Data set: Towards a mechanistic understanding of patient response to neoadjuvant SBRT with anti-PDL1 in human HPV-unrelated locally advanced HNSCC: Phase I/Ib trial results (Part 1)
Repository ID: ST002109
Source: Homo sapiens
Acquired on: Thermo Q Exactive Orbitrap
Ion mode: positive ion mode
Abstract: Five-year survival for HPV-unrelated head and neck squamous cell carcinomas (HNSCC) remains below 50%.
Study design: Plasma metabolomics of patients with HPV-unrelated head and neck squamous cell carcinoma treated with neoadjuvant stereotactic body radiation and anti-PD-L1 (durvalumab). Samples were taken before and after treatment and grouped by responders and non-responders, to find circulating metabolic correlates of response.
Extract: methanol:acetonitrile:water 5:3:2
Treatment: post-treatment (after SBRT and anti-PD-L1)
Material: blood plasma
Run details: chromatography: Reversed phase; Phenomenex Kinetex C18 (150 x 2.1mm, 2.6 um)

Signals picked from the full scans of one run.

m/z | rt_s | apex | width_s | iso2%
699.865 | 41 | 4.7e5 | 3 | -
198.097 | 42 | 7.9e5 | 3 | -
83.061 | 43 | 1.5e7 | 7 | -
98.985 | 43 | 7.9e6 | 5 | -
79.022 | 43 | 2.5e6 | 10 | -
140.011 | 43 | 2.2e6 | 4 | -
373.160 | 43 | 1.1e6 | 5 | -
101.071 | 44 | 4.6e5 | 7 | -
223.063 | 44 | 1.9e6 | 67 | 10
146.027 | 44 | 7.0e5 | 4 | -
148.043 | 45 | 5.9e5 | 4 | -
113.060 | 47 | 1.5e6 | 4 | -
102.092 | 47 | 6.6e5 | 3 | -
111.044 | 47 | 6.2e5 | 2 | -
80.050 | 47 | 4.6e5 | 3 | -
127.039 | 47 | 4.4e6 | 3 | -
110.060 | 47 | 3.2e6 | 3 | -
129.055 | 47 | 2.3e6 | 3 | -
114.092 | 47 | 1.2e6 | 3 | -
88.076 | 47 | 9.7e5 | 3 | -
100.076 | 47 | 9.6e5 | 3 | -
112.076 | 47 | 9.0e5 | 3 | -
86.061 | 47 | 8.8e5 | 3 | -
124.076 | 47 | 8.6e5 | 3 | -
99.045 | 47 | 6.4e5 | 4 | -
127.075 | 47 | 5.7e5 | 3 | -
138.091 | 47 | 5.3e5 | 3 | -
122.060 | 47 | 4.7e5 | 3 | -
126.091 | 47 | 4.6e5 | 3 | -
98.061 | 47 | 4.1e5 | 3 | -
140.070 | 47 | 3.8e5 | 3 | -
116.107 | 47 | 3.7e5 | 3 | -
112.067 | 47 | 3.6e5 | 3 | -
154.086 | 48 | 5.6e5 | 3 | -
115.039 | 48 | 4.2e5 | 4 | -
281.922 | 48 | 1.4e6 | 2 | -
143.034 | 48 | 1.4e6 | 3 | 7
84.045 | 48 | 1.0e6 | 3 | -
96.045 | 48 | 7.4e5 | 3 | -
102.055 | 48 | 7.3e5 | 3 | -
283.919 | 48 | 4.7e5 | 2 | -
125.071 | 48 | 4.6e5 | 3 | -
298.949 | 48 | 3.6e5 | 2 | -
242.982 | 48 | 3.5e6 | 2 | -
76.040 | 48 | 1.4e6 | 70 | -
128.071 | 48 | 9.5e5 | 3 | -
322.949 | 48 | 7.5e5 | 2 | -
136.076 | 48 | 7.1e5 | 8 | -
90.092 | 48 | 7.1e5 | 3 | -
291.951 | 48 | 6.8e5 | 2 | -
219.966 | 48 | 6.2e5 | 3 | -
113.071 | 48 | 4.7e5 | 12 | -
238.092 | 48 | 4.7e5 | 9 | -
335.977 | 48 | 4.0e5 | 2 | -
123.055 | 49 | 1.4e6 | 4 | -
126.055 | 49 | 1.2e6 | 4 | 11
473.949 | 49 | 1.2e6 | 2 | 31
124.039 | 49 | 8.2e5 | 4 | -
195.123 | 49 | 6.1e5 | 60 | -
437.972 | 49 | 8.0e6 | 6 | -
435.977 | 49 | 4.9e5 | 6 | -
393.982 | 50 | 1.7e6 | 6 | -
68.998 | 50 | 6.8e5 | 2 | -
438.978 | 51 | 1.7e6 | 7 | -
234.060 | 51 | 3.8e5 | 4 | -
210.060 | 51 | 7.4e7 | 5 | 2
215.016 | 51 | 3.1e7 | 8 | 1
193.034 | 51 | 2.6e7 | 5 | 1
129.018 | 51 | 1.7e7 | 5 | 1
147.029 | 51 | 1.4e7 | 5 | 1
175.024 | 51 | 1.3e7 | 5 | -
139.002 | 51 | 7.3e6 | 5 | 1
157.013 | 51 | 4.1e6 | 5 | -
111.008 | 51 | 3.5e6 | 5 | -
402.087 | 51 | 1.8e6 | 4 | 4
407.043 | 51 | 1.4e6 | 8 | -
230.990 | 51 | 1.3e6 | 7 | 9
68.998 | 51 | 6.3e5 | 3 | -
308.021 | 51 | 5.9e5 | 3 | -
212.007 | 52 | 4.2e5 | 7 | -
132.102 | 52 | 5.3e6 | 11 | -
182.081 | 53 | 1.8e6 | 7 | -
409.019 | 53 | 9.5e5 | 8 | -
615.034 | 53 | 5.3e5 | 7 | -
165.055 | 53 | 4.4e5 | 7 | -
287.980 | 55 | 4.9e5 | 10 | -
136.062 | 57 | 1.9e6 | 58 | -
236.998 | 58 | 4.0e5 | 11 | -
153.066 | 61 | 9.7e5 | 8 | -
120.081 | 68 | 9.9e5 | 22 | -
345.129 | 69 | 6.6e6 | 10 | 2
328.102 | 69 | 3.9e6 | 10 | 2
350.084 | 69 | 1.8e6 | 13 | 2
152.071 | 69 | 5.9e6 | 11 | -
373.160 | 69 | 1.5e6 | 14 | -
166.086 | 72 | 2.5e6 | 22 | -
149.023 | 74 | 3.7e5 | 64 | -
182.985 | 76 | 8.7e5 | 44 | -
167.013 | 76 | 6.1e5 | 39 | -
113.964 | 76 | 5.0e5 | 46 | -
